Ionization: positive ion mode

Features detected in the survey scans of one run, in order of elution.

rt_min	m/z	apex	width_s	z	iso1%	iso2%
4.12	851.010	2.6e4	1	-	-	-
4.12	685.395	2.4e4	2	-	-	-
4.12	571.173	2.3e4	2	-	-	-
4.12	574.828	2.2e4	1	-	-	-
4.12	560.340	2.1e4	2	-	-	-
4.12	811.497	2.0e4	5	-	-	-
4.12	689.397	1.6e4	1	-	-	-
4.13	583.362	4.9e4	2	-	-	-
4.13	577.682	4.8e4	2	2	44	-
4.13	576.036	4.7e4	2	-	-	-
4.13	692.820	4.5e4	2	-	-	-
4.13	586.704	4.3e4	2	-	-	-
4.13	859.032	3.9e4	2	2	140	-
4.13	861.022	3.3e4	2	-	-	-
4.13	590.191	3.2e4	3	-	-	-
4.13	685.197	3.0e4	2	-	-	-
4.13	694.014	3.0e4	2	-	-	-
4.13	682.826	2.7e4	2	-	-	-
4.13	701.430	2.5e4	2	-	-	-
4.13	584.835	2.4e4	2	-	-	-
4.13	265.163	2.3e4	8	-	-	-
4.13	700.441	2.3e4	1	-	-	-
4.13	691.636	2.2e4	2	-	-	-
4.13	581.835	2.0e4	2	-	-	-
4.13	693.799	2.0e4	1	-	-	-
4.13	243.152	2.0e4	7	-	-	-
4.13	177.112	1.9e4	7	-	-	-
4.13	585.835	1.7e4	1	-	-	-
4.13	133.085	1.4e4	5	-	-	-
4.13	700.244	5.1e4	2	-	-	-
4.13	701.627	4.9e4	2	-	-	-
4.13	699.643	4.9e4	2	-	-	-
4.13	581.348	4.8e4	2	3	78	-
4.13	584.024	4.7e4	2	-	-	-
4.13	584.539	4.3e4	2	-	-	-
4.13	585.023	4.1e4	2	-	-	-
4.13	696.432	3.7e4	2	-	-	-
4.13	871.278	3.5e4	2	2	138	-
4.13	702.227	2.8e4	2	-	-	-
4.13	582.334	2.7e4	1	-	-	-
4.13	589.337	2.6e4	2	2	69	-
4.13	697.422	2.2e4	2	-	-	-
4.13	873.014	2.1e4	1	-	-	-
4.13	582.537	2.1e4	2	-	-	-
4.13	599.344	2.1e4	2	-	-	-
4.13	265.166	2.1e4	3	-	-	-
4.13	702.606	2.0e4	1	-	-	-
4.13	199.125	1.3e4	2	-	-	-
4.14	881.548	5.2e4	2	-	-	-
4.14	709.046	4.6e4	2	-	-	-
4.14	591.045	4.1e4	2	-	-	-
4.14	708.443	4.0e4	2	-	-	-
4.14	593.376	3.9e4	2	2	118	-
4.14	592.190	3.3e4	2	2	103	-
4.14	882.288	3.3e4	2	2	127	-
4.14	883.782	2.7e4	2	-	-	-
4.14	590.547	2.7e4	1	-	-	-
4.14	881.049	2.6e4	1	-	-	-
4.14	593.189	2.0e4	1	-	-	-
4.14	596.342	1.9e4	2	2	113	-
4.14	503.307	1.7e4	6	-	-	-
4.14	494.304	1.3e4	1	-	-	-
4.14	718.246	5.1e4	3	-	-	-
4.14	710.830	5.1e4	2	-	-	-
4.14	600.710	5.1e4	2	-	-	-
4.14	598.698	5.0e4	2	3	93	-
4.14	598.051	4.8e4	2	-	-	-
4.14	892.302	4.6e4	2	2	66	-
4.14	893.792	4.5e4	2	-	-	-
4.14	717.850	4.4e4	2	-	-	-
4.14	727.654	4.3e4	2	-	-	-
4.14	882.534	4.2e4	2	2	65	-
4.14	893.544	4.0e4	2	2	71	-
4.14	599.694	4.0e4	2	-	-	-
4.14	605.374	4.0e4	2	3	103	-
4.14	719.236	3.8e4	1	-	-	-
4.14	603.695	3.5e4	2	2	77	-
4.14	728.640	3.1e4	2	-	-	-
4.14	592.361	2.8e4	2	3	121	-
4.14	892.048	2.8e4	2	2	168	-
4.14	221.138	2.4e4	6	-	-	-
4.14	719.045	2.3e4	2	-	-	-
4.14	723.437	2.2e4	5	-	-	-
4.14	894.783	2.0e4	2	-	-	-
4.14	711.412	2.0e4	1	-	-	-
4.14	600.050	1.7e4	2	-	-	-
4.15	728.241	5.0e4	2	-	-	-
4.15	727.048	4.9e4	2	-	-	-
4.15	598.866	4.6e4	2	3	83	-
4.15	608.713	4.6e4	3	-	-	-
4.15	609.556	4.4e4	2	-	-	-
4.15	728.441	4.4e4	2	-	-	-
4.15	903.308	4.1e4	2	2	75	-
4.15	606.554	3.7e4	2	-	-	-
4.15	904.550	3.6e4	2	-	-	-
4.15	717.251	3.3e4	2	-	-	-
4.15	728.042	3.1e4	2	-	-	-
4.15	610.534	3.0e4	2	-	-	-
4.15	720.619	2.3e4	2	-	-	-
4.15	726.856	2.2e4	2	-	-	-
4.15	614.355	2.2e4	2	-	-	-
4.15	709.244	2.1e4	2	-	-	-
4.15	723.048	1.7e4	2	-	-	-
4.15	988.588	1.7e4	2	-	-	-
4.15	618.036	4.9e4	2	-	-	-
4.15	618.203	4.8e4	2	1	63	-
4.15	726.657	4.7e4	2	-	-	-
4.15	613.058	4.3e4	2	-	-	-
4.15	737.047	4.3e4	2	-	-	-
4.15	735.858	4.1e4	2	-	-	-
4.15	915.556	4.0e4	2	-	-	-
4.15	914.567	4.0e4	2	-	-	-
4.15	914.316	3.8e4	2	-	-	-
4.15	737.248	3.6e4	2	-	-	-
4.15	735.462	3.2e4	2	-	-	-
4.15	915.806	3.2e4	2	-	-	-
4.15	627.719	2.9e4	2	-	-	-
4.15	612.561	2.8e4	2	-	-	-
4.15	607.034	2.6e4	2	-	-	-
4.15	619.708	2.2e4	2	-	-	-
4.15	745.459	2.1e4	3	-	-	-
4.15	604.367	2.0e4	2	-	-	-
4.15	729.423	1.8e4	1	-	-	-
4.16	745.057	4.9e4	2	1	62	-
4.16	744.067	4.9e4	2	-	-	-
4.16	615.892	4.6e4	2	-	-	-
4.16	743.868	4.5e4	2	-	-	-
4.16	620.714	4.0e4	3	2	82	-
4.16	620.063	3.9e4	2	-	-	-
4.16	736.448	3.9e4	3	1	60	-
4.16	744.660	3.4e4	2	-	-	-
4.16	745.850	3.4e4	2	-	-	-
4.16	925.324	3.4e4	2	-	-	-
4.16	615.385	3.4e4	2	-	-	-
4.16	745.256	3.3e4	2	-	-	-
4.16	925.573	3.3e4	2	-	-	-
4.16	620.882	3.2e4	1	3	105	-
4.16	621.711	3.1e4	2	-	-	-
4.16	926.812	3.1e4	1	-	-	-
4.16	745.652	2.9e4	2	-	-	-
4.16	626.715	2.7e4	2	-	-	-
4.16	631.571	2.6e4	2	-	-	-
4.16	744.268	2.5e4	2	-	-	-
4.16	634.890	2.4e4	3	3	96	-
4.16	614.200	2.4e4	2	2	115	-
4.16	734.859	2.3e4	2	-	-	-
4.16	628.862	2.1e4	1	-	-	-
4.16	634.218	2.1e4	2	-	-	-
4.16	538.328	2.0e4	5	-	-	-
4.16	532.319	2.0e4	2	-	-	-
4.16	537.335	1.8e4	1	-	-	-
4.16	628.216	4.9e4	2	1	59	-
4.16	753.667	4.8e4	2	-	-	-
4.16	753.863	4.6e4	2	1	64	-
4.16	627.567	4.4e4	1	-	-	-
4.16	625.210	4.4e4	2	3	61	-
4.16	752.672	4.4e4	2	-	-	-
4.16	752.869	4.2e4	2	-	-	-
4.16	544.191	3.7e4	2	-	-	-
4.16	936.329	3.6e4	2	2	68	-
4.16	635.387	3.4e4	3	3	100	-
4.16	634.725	3.4e4	2	-	-	-
4.16	543.480	3.3e4	1	-	-	-
4.16	936.583	3.2e4	2	-	-	-
4.16	937.571	3.1e4	2	2	66	-
4.16	754.062	2.8e4	2	-	-	-
4.16	753.072	2.5e4	2	-	-	-
4.16	627.863	2.5e4	2	-	-	-
4.16	543.769	2.3e4	2	-	-	-
4.16	538.762	2.2e4	2	-	-	-
4.16	937.319	2.2e4	1	2	149	-
4.16	754.460	2.0e4	1	-	-	-
4.16	534.762	2.0e4	2	-	-	-
4.16	636.367	2.0e4	2	-	-	-
4.16	544.471	2.0e4	1	-	-	-
4.16	534.907	1.9e4	1	-	-	-
4.16	542.775	1.7e4	1	-	-	-
4.16	531.910	1.7e4	2	-	-	-
4.16	628.715	1.7e4	1	-	-	-
4.16	767.470	1.6e4	3	-	-	-
4.16	633.365	1.3e4	2	-	-	-
4.17	630.070	4.8e4	2	3	120	-
4.17	762.468	4.4e4	2	-	-	-
4.17	753.659	4.4e4	3	-	-	-
4.17	762.669	3.9e4	2	1	71	-
4.17	761.475	3.8e4	2	-	-	-
4.17	549.773	3.7e4	2	-	-	-
4.17	761.673	3.3e4	3	-	-	-
4.17	549.919	3.1e4	2	-	-	-
4.17	642.229	3.1e4	2	-	-	-
4.17	762.871	3.1e4	2	-	-	-
4.17	753.466	2.8e4	2	-	-	-
4.17	948.578	2.8e4	2	2	76	-
4.17	947.335	2.7e4	2	2	76	-
4.17	947.586	2.7e4	2	-	-	-
4.17	553.626	2.7e4	2	-	-	-
4.17	544.904	2.6e4	2	-	-	-
4.17	637.403	2.6e4	2	-	-	-
4.17	761.877	2.5e4	2	-	-	-
4.17	763.459	2.5e4	2	-	-	-
4.17	635.072	2.4e4	2	-	-	-
4.17	772.465	2.4e4	2	-	-	-
4.17	551.329	2.2e4	1	-	-	-
4.17	556.344	2.0e4	2	-	-	-
4.17	641.715	1.7e4	1	-	-	-
4.17	560.342	1.6e4	2	-	-	-
4.17	771.874	1.2e4	2	-	-	-
4.17	771.271	4.9e4	2	-	-	-
4.17	646.067	4.5e4	2	2	102	-
4.17	556.774	4.1e4	2	-	-	-
4.17	644.909	4.0e4	2	3	118	-
4.17	550.483	3.8e4	2	-	-	-
4.17	771.471	3.5e4	2	-	-	-
4.17	780.279	3.2e4	2	-	-	-
4.17	770.281	3.2e4	2	-	-	-
4.17	556.628	3.1e4	1	-	-	-
4.17	556.205	3.1e4	2	-	-	-
4.17	556.063	3.0e4	2	-	-	-
4.17	555.925	2.9e4	2	-	-	-
4.17	642.075	2.8e4	2	-	-	-
4.17	958.590	2.8e4	2	-	-	-
4.17	562.638	2.7e4	2	-	-	-
4.17	553.771	2.7e4	2	-	-	-
4.17	557.620	2.6e4	2	-	-	-
4.17	643.725	2.5e4	2	-	-	-
4.17	644.739	2.5e4	2	-	-	-
4.17	948.825	2.5e4	2	-	-	-
4.17	646.396	2.4e4	2	-	-	-
4.17	762.264	2.4e4	1	-	-	-
4.17	958.339	2.3e4	1	-	-	-
4.17	562.780	2.3e4	2	-	-	-
4.17	770.681	2.3e4	2	-	-	-
4.17	649.582	2.2e4	2	-	-	-
4.17	557.056	2.1e4	2	-	-	-
4.17	563.908	2.1e4	2	-	-	-
4.17	549.623	2.0e4	2	-	-	-
4.17	647.724	1.7e4	2	2	81	-
4.17	549.073	1.5e4	1	-	-	-
4.18	645.567	4.7e4	2	3	136	-
4.18	568.641	4.3e4	2	-	-	-
4.18	652.245	4.2e4	2	3	86	-
4.18	563.060	3.9e4	2	-	-	-
4.18	652.906	3.7e4	2	3	172	-
4.18	653.900	3.7e4	2	-	-	-
4.18	659.753	3.6e4	2	3	64	-
4.18	653.732	3.5e4	2	3	108	-
4.18	563.200	3.4e4	2	-	-	-
4.18	780.079	3.2e4	2	1	66	-
4.18	770.488	3.2e4	3	-	-	-
4.18	562.496	3.1e4	2	-	-	-
4.18	562.351	3.1e4	2	-	-	-
4.18	563.769	3.1e4	2	-	-	-
4.18	650.227	3.0e4	2	-	-	-
4.18	779.087	2.7e4	2	-	-	-
4.18	652.082	2.6e4	2	3	149	-
4.18	563.347	2.6e4	2	-	-	-
4.18	563.625	2.5e4	2	-	-	-
4.18	780.480	2.5e4	2	-	-	-
4.18	568.496	2.5e4	2	-	-	-
4.18	657.738	2.4e4	2	-	-	-
4.18	771.682	2.3e4	2	-	-	-
4.18	642.893	2.3e4	1	-	-	-
4.18	771.079	2.3e4	3	-	-	-
4.18	969.599	2.3e4	2	-	-	-
4.18	550.340	2.3e4	2	-	-	-
4.18	654.725	2.2e4	2	-	-	-
4.18	557.482	2.2e4	2	-	-	-
4.18	656.902	2.2e4	2	-	-	-
4.18	970.837	2.2e4	2	-	-	-
4.18	969.344	2.1e4	2	-	-	-
4.18	642.719	2.1e4	3	3	105	-
4.18	788.091	2.1e4	2	-	-	-
4.18	561.931	2.0e4	2	-	-	-
4.18	570.203	1.9e4	2	-	-	-
4.18	781.271	1.9e4	2	-	-	-
4.18	562.208	1.9e4	2	-	-	-
4.18	561.642	1.8e4	2	-	-	-
4.18	781.472	1.8e4	2	-	-	-
4.18	569.204	1.8e4	2	-	-	-
4.18	561.788	1.8e4	2	-	-	-
4.18	779.488	1.7e4	2	-	-	-
4.18	660.408	4.7e4	2	3	80	-
4.18	659.586	4.4e4	2	2	52	-
4.18	661.239	4.2e4	2	1	44	-
4.18	569.350	3.8e4	2	-	-	-
4.18	661.405	3.6e4	2	-	-	-
4.18	569.494	3.5e4	2	-	-	-
4.18	568.932	3.0e4	2	-	-	-
4.18	569.634	2.8e4	2	-	-	-
4.18	788.883	2.8e4	2	1	63	-
4.18	575.923	2.8e4	2	-	-	-
4.18	570.058	2.5e4	2	-	-	-
4.18	789.083	2.5e4	2	-	-	-
4.18	567.933	2.4e4	3	-	-	-
4.18	796.896	2.3e4	1	-	-	-
4.18	575.500	2.3e4	2	-	-	-
4.18	787.893	2.3e4	2	-	-	-
4.18	568.083	2.3e4	2	-	-	-
4.18	779.291	2.2e4	3	-	-	-
4.18	572.784	2.1e4	2	-	-	-
4.18	659.913	2.1e4	2	3	157	-
4.18	980.606	2.0e4	2	-	-	-
4.18	789.285	1.9e4	2	-	-	-
4.18	656.732	1.9e4	1	-	-	-
4.18	657.568	1.8e4	2	-	-	-
4.18	981.843	1.8e4	2	-	-	-
4.18	798.097	1.8e4	2	-	-	-
4.18	578.923	1.7e4	3	-	-	-
4.18	568.229	1.7e4	1	-	-	-
4.18	574.509	1.6e4	2	-	-	-
4.18	981.590	1.6e4	2	2	81	-
4.18	798.682	1.6e4	2	-	-	-
4.18	575.362	1.6e4	2	-	-	-
4.18	788.290	1.6e4	2	-	-	-
4.18	574.086	1.4e4	2	-	-	-
4.18	579.331	1.4e4	2	-	-	-
4.18	797.491	1.3e4	2	-	-	-
4.18	658.381	1.0e4	2	-	-	-
4.19	667.747	5.0e4	2	1	66	23
4.19	575.786	4.4e4	2	-	-	-
4.19	667.091	4.2e4	2	1	63	-
4.19	574.935	4.0e4	2	-	-	-
4.19	675.255	3.9e4	2	1	40	-
4.19	667.914	3.9e4	2	-	-	-
4.19	575.638	3.6e4	2	-	-	-
4.19	581.219	3.5e4	2	-	-	-
4.19	575.216	3.0e4	2	-	-	-
4.19	675.911	2.8e4	2	-	-	-
4.19	674.256	2.7e4	2	3	101	-
4.19	576.483	2.6e4	2	-	-	-
4.19	582.634	2.5e4	2	-	-	-
4.19	578.784	2.5e4	2	-	-	-
4.19	797.689	2.2e4	2	-	-	-
4.19	576.347	2.2e4	2	-	-	-
4.19	806.691	2.2e4	2	-	-	-
4.19	797.888	2.1e4	2	-	-	-
4.19	581.651	2.1e4	2	-	-	-
4.19	571.933	2.1e4	2	-	-	-
4.19	668.244	2.0e4	3	3	165	-
4.19	584.638	1.9e4	2	-	-	-
4.19	580.655	1.9e4	2	-	-	-
4.19	580.800	1.9e4	2	-	-	-
4.19	574.235	1.9e4	2	-	-	-
4.19	674.915	1.9e4	2	2	109	-
4.19	666.919	1.8e4	2	3	131	-
4.19	796.699	1.8e4	2	-	-	-
4.19	806.497	1.8e4	2	-	-	-
4.19	805.702	1.7e4	2	-	-	-
4.19	991.610	1.7e4	2	-	-	-
4.19	576.631	1.7e4	2	-	-	-
4.19	797.103	1.7e4	2	-	-	-
4.19	580.513	1.6e4	2	-	-	-
4.19	666.749	1.6e4	2	-	-	-
4.19	993.102	1.4e4	1	-	-	-
4.19	675.083	3.7e4	2	-	-	-
4.19	581.939	3.6e4	2	-	-	-
4.19	587.653	3.3e4	2	-	-	-
4.19	581.366	3.2e4	2	-	-	-
4.19	676.082	3.0e4	1	-	-	-
4.19	594.653	2.8e4	2	-	-	-
4.19	682.422	2.8e4	2	3	78	-
4.19	582.789	2.7e4	2	-	-	-
4.19	588.360	2.6e4	2	-	-	-
4.19	588.218	2.6e4	2	-	-	-
4.19	587.798	2.5e4	2	-	-	-
4.19	681.597	2.3e4	2	3	68	-
4.19	683.254	2.2e4	3	-	-	-
4.19	586.946	2.1e4	2	-	-	-
4.19	681.762	2.1e4	2	2	94	-
4.19	588.790	2.0e4	2	-	-	-
4.19	815.498	1.7e4	2	-	-	-
4.19	675.595	1.7e4	1	-	-	-
4.19	587.946	1.6e4	2	-	-	-
4.19	593.247	1.5e4	2	-	-	-
4.19	590.798	1.5e4	2	-	-	-
4.19	814.709	1.4e4	2	-	-	-
4.19	591.642	1.3e4	2	-	-	-
4.20	587.511	3.1e4	2	-	-	-
4.20	593.946	3.1e4	2	1	44	-
4.20	593.798	2.8e4	3	-	-	-
4.20	594.506	2.3e4	2	-	-	-
4.20	594.794	2.1e4	2	-	-	-
4.20	689.762	2.1e4	2	3	81	-
4.20	690.753	1.9e4	2	-	-	-
4.20	593.096	1.8e4	1	-	-	-
4.20	593.657	1.7e4	2	-	-	-
4.20	690.588	1.7e4	2	-	-	-
4.20	689.105	1.7e4	2	-	-	-
4.20	599.951	1.7e4	2	-	-	-
4.20	587.367	1.6e4	2	-	-	-
4.20	595.214	1.6e4	2	-	-	-
4.20	815.295	1.5e4	2	-	-	-
4.20	688.932	1.5e4	2	3	89	-
4.20	674.096	1.4e4	2	3	186	-
4.20	600.515	1.4e4	2	-	-	-
4.20	806.295	1.3e4	2	-	-	-
4.20	689.590	1.3e4	2	3	165	-
4.20	824.504	1.2e4	2	-	-	-
4.20	585.635	1.2e4	1	-	-	-
4.20	597.796	1.2e4	2	-	-	-
